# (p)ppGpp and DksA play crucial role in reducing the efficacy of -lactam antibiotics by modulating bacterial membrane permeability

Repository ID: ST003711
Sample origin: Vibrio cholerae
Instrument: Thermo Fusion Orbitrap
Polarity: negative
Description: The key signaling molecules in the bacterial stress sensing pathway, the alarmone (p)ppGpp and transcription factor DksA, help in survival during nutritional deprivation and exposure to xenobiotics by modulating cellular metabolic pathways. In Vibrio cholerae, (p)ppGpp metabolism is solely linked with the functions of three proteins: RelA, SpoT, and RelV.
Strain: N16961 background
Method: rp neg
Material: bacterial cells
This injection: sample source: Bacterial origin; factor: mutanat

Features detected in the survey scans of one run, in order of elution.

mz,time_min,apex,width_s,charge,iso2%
116.921,0.52,1.0e4,11,-,-
367.907,0.55,2.3e4,7,-,-
157.012,0.55,1.5e4,7,-,-
330.899,0.55,1.4e4,5,-,-
297.901,0.55,1.3e4,7,-,-
216.881,0.67,2.8e4,5,-,-
274.887,0.70,2.8e4,11,-,-
157.863,0.70,2.7e4,16,-,-
158.847,0.70,1.6e4,19,-,-
142.975,0.73,3.1e4,21,-,-
223.832,0.73,2.2e4,7,-,-
166.835,0.73,1.8e4,9,-,-
211.001,0.73,1.8e4,9,-,-
161.842,0.73,1.4e4,9,-,-
166.837,0.73,1.3e4,9,-,-
331.055,0.76,2.5e4,7,-,-
154.898,0.76,1.9e4,7,-,-
257.007,0.76,1.8e4,25,-,-
587.030,0.76,1.7e4,7,-,-
211.874,0.76,1.5e4,7,-,-
166.975,0.76,1.3e4,14,-,-
174.887,0.76,1.3e4,23,-,-
156.895,0.76,1.2e4,11,-,-
206.840,0.76,9.6e3,23,-,-
262.765,0.76,8.4e3,9,-,-
193.035,0.76,5.2e3,14,-,-
343.995,0.79,2.5e4,9,-,-
495.000,0.79,1.6e4,11,-,-
209.067,0.79,1.5e4,7,-,-
604.071,0.79,1.0e4,12,-,-
207.051,0.79,8.8e3,23,-,-
110.958,0.82,3.4e4,7,-,-
429.997,0.82,2.8e4,5,-,-
665.215,0.82,2.5e4,5,-,-
421.006,0.82,2.5e4,5,-,-
427.026,0.82,2.3e4,11,-,-
199.874,0.82,2.2e4,5,-,-
103.004,0.82,1.9e4,12,-,-
334.126,0.82,1.8e4,7,-,-
619.090,0.82,1.7e4,7,-,-
274.105,0.82,1.5e4,7,-,-
827.268,0.82,1.4e4,9,-,-
386.034,0.82,1.4e4,9,-,-
873.273,0.82,1.2e4,9,-,-
277.770,0.82,1.1e4,14,-,-
386.016,0.82,1.0e4,5,-,-
231.863,0.82,9.6e3,16,-,-
208.837,0.82,8.6e3,21,-,-
556.049,0.82,7.3e3,7,-,-
524.939,0.85,2.6e4,23,-,-
610.976,0.85,2.0e4,12,-,-
390.032,0.85,1.7e4,9,-,-
243.099,0.85,1.5e4,7,-,-
130.944,0.85,1.4e4,30,-,-
382.985,0.85,1.3e4,7,-,-
211.831,0.85,1.2e4,23,-,-
226.824,0.85,1.1e4,19,-,-
219.863,0.85,1.1e4,25,-,-
646.953,0.85,1.0e4,7,-,-
172.868,0.85,1.0e4,27,-,-
658.986,0.85,7.2e3,18,-,-
126.881,0.85,7.2e3,25,-,-
279.767,0.85,7.0e3,14,-,-
290.088,0.85,6.1e3,14,-,-
237.898,0.85,5.3e3,21,-,-
293.856,0.88,2.6e4,7,-,-
295.853,0.88,2.4e4,7,-,-
228.846,0.88,2.3e4,9,-,-
170.871,0.88,2.3e4,18,-,-
187.874,0.88,2.0e4,28,-,-
119.035,0.88,1.9e4,14,-,-
183.848,0.88,1.7e4,7,-,-
278.829,0.88,1.6e4,9,-,-
230.843,0.88,1.6e4,7,-,-
122.894,0.88,1.6e4,23,-,-
168.949,0.88,1.5e4,19,-,-
177.913,0.88,1.4e4,18,-,-
456.067,0.88,1.4e4,7,-,-
196.944,0.88,1.3e4,25,-,-
216.822,0.88,1.3e4,7,-,-
261.873,0.88,1.0e4,11,-,-
182.897,0.88,9.9e3,25,-,-
297.071,0.88,9.0e3,18,-,-
159.860,0.88,8.8e3,25,-,-
128.881,0.88,7.8e3,16,-,-
172.871,0.88,7.5e3,16,-,-
128.878,0.88,6.5e3,19,-,-
126.890,0.88,5.1e3,23,-,-
192.970,0.91,3.0e4,9,-,-
177.845,0.91,2.3e4,23,-,-
203.844,0.91,2.2e4,23,-,-
212.955,0.91,2.0e4,11,-,-
179.842,0.91,1.8e4,27,-,-
165.844,0.91,1.6e4,21,-,-
360.971,0.91,1.6e4,30,-,-
199.899,0.91,1.6e4,28,-,-
252.973,0.91,1.5e4,11,-,-
71.014,0.91,1.5e4,11,-,-
189.871,0.91,1.4e4,23,-,-
402.995,0.91,1.3e4,19,-,-
224.911,0.91,1.3e4,9,-,-
222.910,0.91,1.1e4,9,-,-
261.813,0.91,1.1e4,16,-,-
155.874,0.91,1.0e4,19,-,-
280.826,0.91,1.0e4,14,-,-
137.899,0.91,9.9e3,30,-,-
202.978,0.91,8.6e3,9,-,-
289.890,0.91,7.6e3,11,-,-
189.861,0.91,7.0e3,41,-,-
410.027,0.91,6.6e3,42,-,-
138.907,0.91,5.3e3,21,-,-
129.867,0.91,4.6e3,14,-,-
135.902,0.94,3.4e4,48,-,-
180.900,0.94,3.0e4,21,-,-
127.870,0.94,2.6e4,25,-,-
164.927,0.94,2.6e4,25,-,-
256.822,0.94,2.1e4,16,-,-
258.819,0.94,1.6e4,18,-,-
253.827,0.94,1.5e4,14,-,-
124.894,0.94,1.4e4,21,-,-
136.894,0.94,1.4e4,21,-,-
121.944,0.94,1.4e4,39,-,-
182.900,0.94,1.2e4,21,-,-
199.038,0.94,1.2e4,19,-,-
124.891,0.94,7.2e3,16,-,-
166.924,0.94,6.8e3,23,-,-
260.816,0.94,6.8e3,9,-,-
241.794,0.94,6.4e3,14,-,-
239.974,0.94,6.0e3,9,-,-
217.850,0.94,4.2e3,9,-,-
217.992,0.97,3.4e4,12,-,-
222.830,0.97,3.3e4,21,-,-
232.939,0.97,2.6e4,11,-,-
222.984,0.97,2.0e4,11,-,-
457.050,0.97,2.0e4,12,-,-
112.999,0.97,1.5e4,19,-,-
283.903,0.97,9.8e3,16,-,-
216.967,0.97,9.2e3,9,-,-
234.939,0.97,9.1e3,11,-,-
272.932,0.97,8.6e3,7,-,-
148.950,0.97,8.1e3,25,-,-
227.937,0.97,7.3e3,9,-,-
255.929,0.97,7.2e3,7,-,-
281.914,0.97,6.3e3,11,-,-
211.918,0.97,6.0e3,18,-,-
361.873,0.97,3.8e3,16,-,-
187.942,1.00,3.1e4,80,-,-
164.957,1.00,2.6e4,50,-,-
166.996,1.00,1.2e4,12,-,-
345.011,1.00,1.2e4,9,-,-
248.922,1.00,9.0e3,140,-,-
479.032,1.00,8.5e3,9,-,-
289.937,1.00,7.8e3,12,-,-
213.873,1.00,5.2e3,18,-,-
299.828,1.00,5.0e3,14,-,-
102.028,1.00,4.2e3,12,-,-
232.915,1.00,4.0e3,16,-,-
206.843,1.00,3.5e3,12,-,-
227.894,1.03,3.4e4,28,-,-
421.946,1.03,1.2e4,11,-,-
103.920,1.03,1.1e4,182,-,-
136.862,1.03,5.2e3,18,-,-
448.004,1.03,4.6e3,16,-,-
214.892,1.03,4.1e3,19,-,-
73.029,1.03,3.9e3,25,-,-
143.865,1.03,3.9e3,9,-,-
116.035,1.05,3.1e4,110,-,-
68.996,1.05,2.8e4,7,-,-
227.104,1.05,1.9e4,9,-,-
118.927,1.05,1.8e4,85,-,-
241.892,1.05,1.7e4,23,-,-
232.859,1.05,1.4e4,19,-,-
267.096,1.05,1.2e4,7,-,-
320.864,1.05,9.4e3,71,-,-
145.942,1.05,8.6e3,51,-,-
391.901,1.05,8.4e3,39,-,-
78.986,1.05,6.8e3,7,-,-
219.051,1.05,5.5e3,12,-,-
310.931,1.05,4.9e3,11,-,-
100.004,1.05,4.3e3,11,-,-
199.890,1.05,3.9e3,12,-,-
136.910,1.08,1.4e4,27,-,-
90.993,1.08,1.3e4,41,-,-
99.926,1.08,1.3e4,147,-,-
260.994,1.08,1.1e4,7,-,-
490.818,1.08,7.9e3,57,-,-
102.933,1.08,7.8e3,53,-,-
342.825,1.08,6.9e3,76,-,-
181.947,1.08,6.4e3,32,-,-
117.936,1.08,5.1e3,12,-,-
257.857,1.08,5.1e3,42,-,-
309.880,1.08,4.9e3,39,-,-
229.992,1.08,4.5e3,7,-,-
511.793,1.08,4.0e3,12,-,-
221.947,1.11,2.2e4,41,-,-
134.865,1.11,2.2e4,181,-,-
306.050,1.11,2.1e4,11,-,-
267.018,1.11,1.6e4,19,-,-
146.082,1.11,1.5e4,7,-,-
189.932,1.11,1.4e4,74,-,-
136.863,1.11,1.1e4,19,-,-
501.912,1.11,8.2e3,30,-,-
187.109,1.11,7.4e3,9,-,-
447.981,1.11,6.7e3,12,-,-
213.002,1.11,6.3e3,11,-,-
232.945,1.11,5.6e3,14,-,-
439.889,1.11,3.3e3,16,-,-
404.015,1.14,3.4e4,16,1,32
243.062,1.14,2.9e4,11,-,-
264.073,1.14,2.4e4,18,-,-
439.097,1.14,1.7e4,18,-,-
482.031,1.14,1.6e4,18,-,-
261.851,1.14,1.4e4,73,-,-
232.932,1.14,1.1e4,80,-,-
371.092,1.14,1.1e4,9,-,-
445.957,1.14,1.0e4,9,-,-
188.933,1.14,7.4e3,73,-,-
466.015,1.14,6.2e3,12,-,-
404.999,1.14,5.3e3,16,-,-
620.054,1.14,5.2e3,19,-,-
179.981,1.14,5.0e3,51,-,-
334.880,1.14,4.4e3,18,-,-
502.931,1.14,4.3e3,9,-,-
177.957,1.14,3.9e3,30,-,-
409.052,1.17,2.5e4,16,-,-
445.982,1.17,2.0e4,16,-,-
430.038,1.17,1.7e4,9,-,-
444.033,1.17,1.6e4,16,-,-
709.114,1.17,1.5e4,11,-,-
363.048,1.17,1.5e4,25,-,-
506.973,1.17,1.5e4,23,-,-
490.979,1.17,1.4e4,11,-,-
512.961,1.17,1.3e4,14,-,-
165.023,1.17,1.2e4,11,-,-
187.072,1.17,1.1e4,11,-,-
102.949,1.17,1.1e4,76,-,-
420.010,1.17,1.0e4,7,-,-
694.103,1.17,8.9e3,12,-,-
536.823,1.17,8.2e3,53,-,-
196.048,1.17,7.5e3,7,-,-
472.002,1.17,7.3e3,11,-,-
447.029,1.17,7.2e3,11,-,-
476.014,1.17,7.0e3,14,-,-
444.023,1.17,6.1e3,12,-,-
493.986,1.17,5.7e3,11,-,-
430.017,1.17,5.7e3,12,-,-
540.961,1.17,5.7e3,11,-,-
283.070,1.17,5.4e3,9,-,-
434.030,1.17,5.1e3,12,-,-
218.030,1.20,3.2e4,7,-,-
431.034,1.20,2.6e4,16,-,-
221.067,1.20,2.3e4,9,-,-
693.119,1.20,2.2e4,14,1,-
161.045,1.20,1.9e4,11,-,-
286.017,1.20,1.6e4,7,-,-
269.076,1.20,1.5e4,12,-,-
461.976,1.20,1.1e4,19,-,-
715.101,1.20,1.1e4,12,-,-
365.884,1.20,5.2e3,12,-,-
554.834,1.20,4.5e3,16,-,-
149.045,1.23,6.8e3,9,-,-
185.057,1.23,6.3e3,14,-,-
91.235,1.23,5.6e3,62,-,-
188.861,1.23,4.0e3,16,-,-
218.982,1.26,2.5e4,9,-,-
204.993,1.26,2.3e4,9,-,-
223.918,1.26,2.2e4,5,-,-
283.929,1.26,2.2e4,7,-,-
188.949,1.26,2.0e4,7,-,-
458.070,1.26,1.9e4,7,-,-
301.934,1.26,1.6e4,7,-,-
229.952,1.26,1.6e4,7,-,-
224.999,1.26,1.5e4,7,-,-
114.019,1.26,6.1e3,27,-,-
462.025,1.26,5.1e3,12,-,-
99.045,1.26,4.0e3,28,-,-
176.998,1.29,9.2e3,14,-,-
248.097,1.29,9.2e3,12,-,-
348.037,1.29,7.9e3,21,-,-
328.059,1.29,7.5e3,9,-,-
346.011,1.29,5.5e3,12,-,-
141.056,1.29,4.2e3,23,-,-
114.934,1.32,2.8e4,152,-,-
234.062,1.32,2.5e4,14,-,-
134.866,1.32,1.3e4,69,-,-
132.868,1.35,3.2e4,35,-,-
137.036,1.35,3.0e4,12,-,-
148.919,1.35,1.7e4,74,-,-
115.003,1.35,1.4e4,11,-,-
159.879,1.35,5.5e3,83,-,-
437.009,1.35,5.2e3,7,-,-
166.051,1.35,4.8e3,9,-,-
100.004,1.35,4.4e3,30,-,-
172.830,1.35,3.6e3,11,-,-
312.953,1.38,3.1e4,9,-,-
292.895,1.38,2.3e4,7,-,-
179.983,1.38,2.1e4,7,-,-
344.875,1.38,2.0e4,7,-,-
348.859,1.38,1.4e4,76,-,-
269.956,1.38,1.4e4,7,-,-
197.890,1.38,1.2e4,65,-,-
286.861,1.38,1.0e4,7,-,-
181.980,1.38,7.9e3,7,-,-
700.078,1.38,7.0e3,18,-,-
240.049,1.38,4.2e3,7,-,-
212.885,1.38,4.1e3,9,-,-
342.878,1.41,3.3e4,7,-,-
282.866,1.41,3.0e4,7,-,-
284.863,1.41,2.8e4,7,-,-
294.892,1.41,1.9e4,7,-,-
284.958,1.41,1.6e4,7,-,-
118.051,1.41,1.3e4,12,-,-
251.983,1.41,1.3e4,7,-,-
258.000,1.41,1.2e4,7,-,-
364.055,1.41,1.1e4,25,-,-
215.017,1.41,1.1e4,9,-,-
302.924,1.41,1.1e4,7,-,-
303.936,1.41,1.1e4,7,-,-
308.099,1.41,9.8e3,12,-,-
224.909,1.41,8.2e3,50,-,-
362.935,1.41,8.1e3,7,-,-
232.008,1.41,7.8e3,7,-,-
385.036,1.41,5.9e3,7,-,-
261.813,1.41,5.0e3,71,-,-
528.955,1.41,4.7e3,18,-,-
199.887,1.41,3.9e3,51,-,-
193.035,1.41,3.7e3,23,-,-
396.891,1.41,3.3e3,12,-,-
91.014,1.44,1.2e4,16,-,-
218.067,1.44,1.0e4,12,-,-
153.900,1.44,4.9e3,48,-,-
161.894,1.44,2.7e3,14,-,-
245.947,1.47,2.3e4,18,-,-
205.936,1.47,1.7e4,74,-,-
143.935,1.47,1.1e4,175,-,-
91.012,1.47,9.5e3,42,-,-
155.035,1.47,7.8e3,9,-,-
327.877,1.47,3.1e3,28,-,-
307.856,1.50,1.8e4,71,-,-
435.958,1.50,9.3e3,11,-,-
101.941,1.50,8.8e3,74,-,-
311.852,1.50,8.0e3,21,-,-
186.898,1.50,7.1e3,51,-,-
144.943,1.50,5.9e3,71,-,-
195.855,1.50,5.7e3,18,-,-
286.908,1.50,5.3e3,44,-,-
85.029,1.50,4.3e3,48,-,-
156.895,1.50,4.1e3,46,-,-
389.862,1.50,3.8e3,7,-,-
150.916,1.50,3.5e3,18,-,-
138.907,1.50,3.2e3,32,-,-
226.909,1.53,1.6e4,50,-,-
279.908,1.53,1.5e4,14,-,-
209.919,1.53,1.3e4,71,-,-
292.945,1.53,8.4e3,9,-,-
261.942,1.53,7.7e3,16,-,-
228.905,1.53,7.3e3,51,-,-
218.876,1.53,6.7e3,27,-,-
348.977,1.53,6.3e3,9,-,-
281.905,1.53,6.0e3,11,-,-
267.929,1.53,4.9e3,7,-,-
186.929,1.53,4.6e3,28,-,-
194.856,1.53,4.3e3,32,-,-
250.976,1.53,4.2e3,11,-,-
179.842,1.53,4.1e3,42,-,-
357.924,1.56,2.7e4,14,-,-
236.930,1.56,2.5e4,74,-,-
280.989,1.56,2.4e4,14,-,-
216.880,1.56,2.2e4,34,-,-
194.924,1.56,2.2e4,76,-,-
213.002,1.56,2.2e4,11,-,-
275.997,1.56,1.8e4,14,-,-
156.030,1.56,1.5e4,14,-,-
287.942,1.56,1.2e4,12,-,-
312.927,1.56,7.7e3,11,-,-
232.988,1.56,7.3e3,12,-,-
274.972,1.56,6.4e3,12,-,-
247.893,1.56,6.3e3,12,-,-
379.906,1.56,6.3e3,7,-,-
246.865,1.56,6.3e3,58,-,-
270.961,1.56,6.0e3,11,-,-
209.935,1.56,5.9e3,112,-,-
269.907,1.56,4.6e3,46,-,-
188.861,1.56,4.2e3,25,-,-
191.932,1.56,3.7e3,23,-,-
259.007,1.59,3.3e4,14,-,-
260.916,1.59,1.5e4,50,-,-
199.941,1.59,1.2e4,14,-,-
273.121,1.59,1.1e4,16,-,-
203.104,1.59,1.0e4,12,-,-
123.946,1.59,1.0e4,147,-,-
297.979,1.59,1.0e4,12,-,-
167.021,1.59,9.9e3,11,-,-
149.045,1.59,8.4e3,9,-,-
405.029,1.59,8.0e3,9,-,-
310.931,1.59,8.0e3,44,-,-
306.927,1.59,6.8e3,11,-,-
434.859,1.59,6.5e3,14,-,-
425.912,1.59,5.4e3,12,-,-
285.942,1.59,5.3e3,11,-,-
